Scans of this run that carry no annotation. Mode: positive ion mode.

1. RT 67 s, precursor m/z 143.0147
84.088:82
84.954:179
90.947:202
127.027:101
130.075:133
131.974:188
134.009:73
143.016:999

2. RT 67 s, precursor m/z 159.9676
90.946:74
90.960:77
113.961:69
115.016:96
115.979:58
117.930:47
127.019:94
128.952:58
131.969:69
132.964:47
141.959:58
143.015:999
144.078:80
153.936:69

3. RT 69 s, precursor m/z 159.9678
90.950:72
99.023:69
101.936:75
110.008:75
113.960:66
117.002:85
130.006:122
134.984:66
135.010:116
139.124:72
143.012:999
144.019:239
144.076:101
148.972:88

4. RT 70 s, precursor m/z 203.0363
101.018:73
120.078:191
127.036:999
128.039:73
143.068:65
146.063:62
153.057:62
154.069:67
155.077:65
158.062:75
160.024:75
166.087:78
188.071:186
200.022:75

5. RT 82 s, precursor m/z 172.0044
84.958:51
102.012:49
108.915:40
116.936:36
125.095:51
125.984:55
127.024:77
129.992:85
134.056:57
143.116:98
148.012:38
150.014:138
154.063:55
172.005:999

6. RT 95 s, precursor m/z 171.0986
84.958:50
97.062:55
102.970:99
125.984:58
136.009:105
150.006:93
150.029:93
150.958:76
171.098:999

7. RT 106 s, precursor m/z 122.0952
79.052:119
103.052:54
103.931:101
105.068:999
106.075:56
122.093:302

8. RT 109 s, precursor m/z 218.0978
102.976:454
104.031:218
113.036:715
115.075:266
122.043:999
142.995:430
152.065:230
161.046:309
161.065:829
162.063:254
165.008:260
179.026:248
189.043:466
207.050:539

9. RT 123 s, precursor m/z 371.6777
86.093:259
114.101:180
127.040:259
129.101:355
132.085:201
135.098:171
136.074:999
137.073:339
155.084:263
157.105:251
197.125:477
300.124:201
311.180:171
366.230:213

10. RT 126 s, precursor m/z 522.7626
84.079:428
86.095:999
129.102:553
130.050:268
136.077:558
148.059:250
244.119:290
332.147:816
333.151:361
356.182:299
357.181:575
472.242:339
520.272:259
521.246:473

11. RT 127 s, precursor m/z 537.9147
86.062:228
86.095:231
112.085:163
143.079:703
147.077:174
171.072:329
173.050:185
203.109:179
214.116:244
235.143:149
331.159:999
332.167:168
399.198:215
416.225:149

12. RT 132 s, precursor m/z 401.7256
84.080:245
129.101:168
130.048:113
136.061:999
147.075:197
181.133:63
183.149:61
213.014:72
227.102:85
244.128:795
245.132:83
261.122:65
299.206:146
396.259:78

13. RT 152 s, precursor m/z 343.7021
112.086:126
120.079:102
127.085:114
142.096:330
155.080:85
156.093:185
157.107:70
169.107:160
186.134:138
197.103:105
214.129:345
229.154:999
230.157:122
311.181:85

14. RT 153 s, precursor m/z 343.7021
112.086:132
120.079:117
127.085:101
142.096:364
155.081:78
156.094:158
169.107:159
183.148:63
186.133:125
197.102:76
214.129:330
229.154:999
230.156:112
311.182:108

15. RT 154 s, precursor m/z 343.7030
86.095:216
112.086:236
127.085:168
142.097:246
155.079:142
156.093:172
157.109:137
169.107:290
186.135:193
197.102:131
214.129:535
217.134:219
229.154:999
311.182:130

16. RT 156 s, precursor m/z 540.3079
86.096:280
141.101:121
155.116:181
183.111:101
183.149:182
200.138:699
211.143:93
215.138:999
216.141:119
228.133:193
308.195:105
316.185:89
336.154:103
417.738:91

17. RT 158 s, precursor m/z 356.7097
84.079:161
86.094:848
136.075:152
141.100:201
153.101:395
155.103:480
169.100:261
195.126:158
197.103:218
199.180:642
200.185:184
227.174:370
229.152:999
240.146:301

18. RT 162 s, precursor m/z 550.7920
120.079:70
127.086:55
136.074:316
155.081:210
183.149:104
213.085:82
217.133:134
230.112:999
231.116:103
235.143:158
245.127:75
263.138:98
337.223:123
365.217:173

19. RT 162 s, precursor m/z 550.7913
127.085:47
133.059:55
136.075:268
155.081:174
183.148:95
213.087:92
217.133:140
230.113:999
231.116:104
235.143:174
245.128:81
263.138:89
337.222:127
365.217:189

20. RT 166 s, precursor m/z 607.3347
86.095:105
136.075:163
155.081:145
183.148:95
185.165:114
213.086:71
213.159:113
217.133:96
230.113:999
231.116:129
245.127:69
337.223:89
365.218:100
594.323:82

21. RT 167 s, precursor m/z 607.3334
86.095:114
120.079:81
136.074:203
155.080:150
183.148:99
185.164:156
213.085:79
213.159:144
217.132:101
230.113:999
231.115:134
337.222:92
365.216:123
594.321:96

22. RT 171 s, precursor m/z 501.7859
86.095:573
120.078:155
127.087:161
136.075:555
155.081:193
185.164:488
213.158:455
217.132:326
229.154:999
245.126:123
286.174:205
383.229:553
384.231:127
399.203:203

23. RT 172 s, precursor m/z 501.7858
86.095:567
120.078:230
127.086:139
136.075:623
155.080:220
185.164:563
213.159:518
217.131:221
229.154:999
230.156:188
245.129:199
286.174:181
383.228:625
399.203:215

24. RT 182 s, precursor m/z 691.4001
86.096:727
120.078:604
126.052:574
183.150:501
195.112:391
199.102:446
211.142:366
217.129:412
227.101:374
245.115:561
342.180:442
344.181:999
583.320:646
688.388:489

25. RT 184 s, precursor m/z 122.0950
79.055:72
103.052:115
105.068:999
106.069:34

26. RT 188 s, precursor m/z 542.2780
86.098:184
116.065:255
119.048:285
136.075:999
183.148:259
213.086:661
215.138:173
337.220:327
437.210:244
437.703:342
451.495:188
498.493:342
498.995:440
507.491:402

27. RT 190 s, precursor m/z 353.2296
116.070:217
129.060:79
186.991:94
195.145:85
222.113:103
223.103:100
238.157:76
251.041:76
271.021:79
286.072:76
304.109:100
335.155:82
351.232:91
353.231:999

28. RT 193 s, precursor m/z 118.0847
117.062:83
117.952:43
117.969:83
118.084:999

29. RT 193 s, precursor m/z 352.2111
84.078:125
97.061:113
105.042:70
107.055:85
159.118:83
180.100:85
212.090:123
263.161:130
268.164:70
274.088:93
279.192:201
280.204:123
306.209:113
352.211:999

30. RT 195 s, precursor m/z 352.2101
85.067:72
107.042:163
121.074:70
124.074:77
138.092:66
187.124:70
237.161:86
268.170:109
272.055:77
279.183:91
306.209:77
318.962:82
327.264:66
352.212:999

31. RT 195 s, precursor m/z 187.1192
85.082:89
137.049:117
145.097:89
163.117:100
163.132:103
164.985:93
165.052:141
166.956:93
173.079:93
177.091:113
181.123:137
182.133:96
184.085:100
187.121:999

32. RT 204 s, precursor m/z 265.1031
74.976:83
123.079:78
143.089:103
151.013:88
172.101:75
179.076:80
191.110:73
193.084:85
200.111:93
215.116:120
229.093:93
242.275:78
254.139:135
265.105:999

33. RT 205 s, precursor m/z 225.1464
95.084:88
127.093:213
135.055:97
136.125:185
140.995:97
141.090:139
141.959:102
168.011:106
177.091:97
181.170:139
182.988:111
200.972:125
219.090:125
225.144:999

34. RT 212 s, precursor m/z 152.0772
82.062:138
92.023:172
108.052:117
112.017:234
114.037:372
118.059:289
128.019:152
129.062:999
132.040:227
132.068:165
138.021:145
138.068:400
145.076:200
150.072:200

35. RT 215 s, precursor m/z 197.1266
84.959:57
109.100:64
131.972:62
133.965:55
136.058:82
138.068:128
140.046:55
147.115:62
154.074:96
164.074:55
169.133:133
178.080:64
188.055:62
197.129:999

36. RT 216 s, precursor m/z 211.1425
86.067:62
86.094:68
98.058:155
114.090:82
123.106:62
125.062:52
131.927:66
133.103:66
143.999:48
146.024:64
154.144:48
169.069:62
185.025:68
211.141:999

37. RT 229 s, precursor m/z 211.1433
86.094:322
98.059:49
122.973:61
153.819:28
154.056:49
154.077:49
178.063:117
183.152:75
195.097:61
195.119:63
198.032:70
211.141:999

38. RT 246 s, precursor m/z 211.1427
86.094:257
98.041:62
98.062:81
114.086:51
134.091:76
138.117:76
143.117:73
176.979:60
182.036:103
183.116:60
183.148:116
204.976:54
204.994:70
211.141:999

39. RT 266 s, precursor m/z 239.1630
123.117:69
151.975:36
154.928:53
175.008:72
177.108:53
181.083:46
182.921:96
192.187:55
195.029:50
201.010:38
231.024:65
235.005:101
239.164:999

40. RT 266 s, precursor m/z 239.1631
91.047:86
95.089:166
109.097:89
111.003:89
126.030:121
157.053:99
167.080:83
176.021:115
206.053:73
208.073:83
209.062:89
212.950:96
224.945:102
239.161:999

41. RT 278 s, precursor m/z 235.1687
135.110:55
150.989:95
161.064:110
166.086:115
179.102:285
180.108:110
188.100:170
189.032:90
204.036:140
219.935:95
223.086:170
235.171:999

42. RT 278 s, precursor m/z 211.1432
80.049:55
86.095:157
98.061:70
99.062:80
101.004:42
110.058:52
114.096:57
137.060:75
183.150:150
185.155:52
186.933:50
192.097:55
195.943:57
211.142:999

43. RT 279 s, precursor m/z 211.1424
86.098:69
87.100:59
98.057:92
99.985:50
115.088:59
125.983:57
127.086:52
134.083:42
138.122:50
147.008:40
154.068:52
183.149:109
189.083:46
211.141:999

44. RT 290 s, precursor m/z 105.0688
79.053:95
93.016:154
99.027:197
105.069:999

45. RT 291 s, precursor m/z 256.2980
128.950:64
150.971:96
155.084:85
170.981:93
192.900:79
201.085:64
216.014:61
217.838:58
219.019:53
231.959:44
235.050:41
240.988:96
244.135:126
256.296:999

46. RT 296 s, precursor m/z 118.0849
76.931:54
94.943:86
96.995:113
115.962:118
118.085:999

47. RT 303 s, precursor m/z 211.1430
86.094:471
98.058:105
114.089:225
123.112:105
130.997:101
136.109:75
148.997:142
154.071:146
155.146:64
156.159:64
167.153:67
183.146:86
208.073:101
211.140:999

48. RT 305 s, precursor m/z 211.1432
86.080:78
86.092:159
93.025:78
98.059:298
123.117:106
140.147:103
149.937:135
150.921:113
154.070:280
183.130:106
183.155:78
184.137:92
192.104:96
211.140:999

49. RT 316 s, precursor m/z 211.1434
86.036:46
86.095:158
113.061:71
120.997:105
125.069:61
125.989:66
154.072:87
169.076:54
183.012:43
183.149:166
211.141:999

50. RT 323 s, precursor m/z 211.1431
86.093:197
112.050:58
126.947:96
140.142:56
154.080:58
164.001:61
164.129:73
166.127:78
166.970:104
168.143:86
170.979:71
183.143:81
184.146:66
211.141:999

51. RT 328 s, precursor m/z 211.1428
81.033:68
86.097:171
98.059:56
110.973:51
111.112:66
127.088:56
138.134:66
140.139:71
162.962:58
169.125:54
183.156:71
189.080:80
194.003:68
211.140:999

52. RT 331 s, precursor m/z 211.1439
84.959:51
86.094:151
98.057:112
111.090:74
149.022:59
154.072:72
160.038:91
166.086:49
183.007:74
183.145:47
186.960:68
186.987:59
187.069:47
211.141:999

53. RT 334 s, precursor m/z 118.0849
76.930:55
97.010:111
107.021:97
113.970:114
118.086:999

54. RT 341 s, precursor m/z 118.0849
94.944:61
97.005:46
98.000:73
103.951:85
118.084:999

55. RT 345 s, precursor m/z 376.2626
86.058:556
116.057:72
117.067:202
119.085:671
131.084:120
145.100:999
146.106:92
159.116:164
185.130:95
230.158:481
249.160:87
289.195:82
303.110:72
376.258:671

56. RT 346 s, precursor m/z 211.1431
81.056:106
86.094:247
98.062:81
114.088:71
124.993:56
127.083:113
138.129:141
143.005:99
155.083:95
157.059:102
192.101:92
211.146:999

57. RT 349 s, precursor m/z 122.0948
98.007:122
100.955:77
105.068:999
108.025:122
122.096:410

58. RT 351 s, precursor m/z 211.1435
98.059:66
137.068:63
149.054:48
154.065:75
180.035:87
183.149:205
211.141:999

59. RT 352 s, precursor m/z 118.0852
76.938:104
100.047:101
104.936:91
112.954:88
118.083:999

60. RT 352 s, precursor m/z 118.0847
76.932:157
94.941:102
96.983:85
118.085:999

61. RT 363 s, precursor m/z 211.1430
84.958:47
86.096:105
86.962:94
112.025:52
114.083:60
123.086:58
138.133:39
153.022:78
183.149:71
211.146:999

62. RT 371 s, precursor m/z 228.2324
85.089:96
93.058:100
97.101:211
120.055:92
131.001:73
134.952:77
136.108:104
167.863:88
173.971:88
179.986:135
181.069:100
181.097:92
224.937:81
228.234:999

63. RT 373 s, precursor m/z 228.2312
84.077:81
86.090:58
87.095:52
98.090:86
116.986:52
118.967:92
132.963:135
143.106:58
156.962:60
169.097:63
181.091:147
195.024:66
210.228:66
228.228:999

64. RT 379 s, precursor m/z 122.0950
95.045:35
105.069:999
106.074:145
108.935:56
122.093:414

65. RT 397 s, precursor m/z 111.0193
78.997:75
79.999:70
88.005:527
96.010:217
97.009:999
98.007:215
99.995:63
105.852:42
105.888:63
106.014:628
107.015:156
109.013:86

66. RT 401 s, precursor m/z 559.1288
80.952:26
190.998:25
225.042:49
227.041:60
283.061:23
285.001:35
299.057:28
300.043:37
301.056:41
357.064:67
361.038:30
374.093:27
490.968:25
559.133:999

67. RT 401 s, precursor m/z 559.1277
223.060:32
225.054:58
246.119:22
285.016:33
301.205:22
355.072:29
357.069:68
371.101:29
373.106:66
417.036:32
433.080:23
518.195:29
551.295:22
559.129:999

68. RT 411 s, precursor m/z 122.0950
105.070:999
110.013:83
122.097:366

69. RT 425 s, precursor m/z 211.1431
86.095:181
87.098:78
98.054:95
126.091:78
136.085:46
211.139:999

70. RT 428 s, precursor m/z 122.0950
98.006:123
105.068:999
122.093:130

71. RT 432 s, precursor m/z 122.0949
105.068:999
106.070:64

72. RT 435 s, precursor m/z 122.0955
105.068:999
106.075:106
122.092:114

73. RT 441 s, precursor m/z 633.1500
167.053:40
209.014:28
223.085:20
225.039:27
226.052:31
256.060:23
299.066:25
308.981:22
356.072:22
357.066:82
373.102:34
375.084:21
618.123:23
633.149:999

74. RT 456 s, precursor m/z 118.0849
76.932:150
94.945:133
118.084:999

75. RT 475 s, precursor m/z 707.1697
224.072:54
225.041:116
239.249:47
299.052:49
300.068:51
346.814:47
372.054:49
373.092:89
430.092:54
432.091:58
542.109:54
563.509:60
692.653:70
707.168:999

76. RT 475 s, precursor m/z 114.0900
90.996:140
92.945:143
100.005:75
102.009:51
111.009:95
114.091:999

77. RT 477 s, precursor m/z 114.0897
74.936:96
89.951:103
89.998:185
96.079:48
114.091:999

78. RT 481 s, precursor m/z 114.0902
74.940:98
90.999:73
91.963:133
100.005:377
102.944:108
108.010:87
114.090:999

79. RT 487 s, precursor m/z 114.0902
90.000:108
108.011:168
110.515:93
114.090:999

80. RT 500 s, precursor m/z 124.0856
82.939:68
84.062:45
106.074:47
106.903:66
124.087:999

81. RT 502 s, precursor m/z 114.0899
92.948:103
93.949:73
96.078:87
97.063:50
100.009:137
114.089:999

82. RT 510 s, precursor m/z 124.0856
106.074:48
124.085:999

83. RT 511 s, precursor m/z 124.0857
106.071:114
107.077:44
124.086:999

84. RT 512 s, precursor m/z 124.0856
83.059:125
84.045:70
109.027:46
124.086:999

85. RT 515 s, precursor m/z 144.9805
121.965:999
122.963:74
123.960:228
131.963:126
133.959:53
144.980:196

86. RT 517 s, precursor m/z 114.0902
92.948:111
99.005:79
100.003:61
114.090:999

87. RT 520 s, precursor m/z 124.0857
83.059:62
106.062:47
124.086:999

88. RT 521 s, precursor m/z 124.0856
83.059:157
106.073:54
124.086:999

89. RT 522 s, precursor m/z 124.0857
83.060:42
106.057:38
124.086:999

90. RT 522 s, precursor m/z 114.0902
79.054:144
89.999:102
96.076:74
99.005:149
114.089:999

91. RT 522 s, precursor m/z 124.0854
80.049:51
83.060:147
106.072:120
124.085:999

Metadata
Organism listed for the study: Homo sapiens
Instrument: maXis
Study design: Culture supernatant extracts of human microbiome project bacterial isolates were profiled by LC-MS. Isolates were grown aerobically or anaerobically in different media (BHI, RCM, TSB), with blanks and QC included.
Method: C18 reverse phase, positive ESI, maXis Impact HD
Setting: anaerobic
Strain: Propionibacterium acnes HL045PA1
Medium: reinforced clostridial medium
Material: culture supernatant
Extract: SPE, 100% methanol elution
Project: HMP cultures full set
Accession: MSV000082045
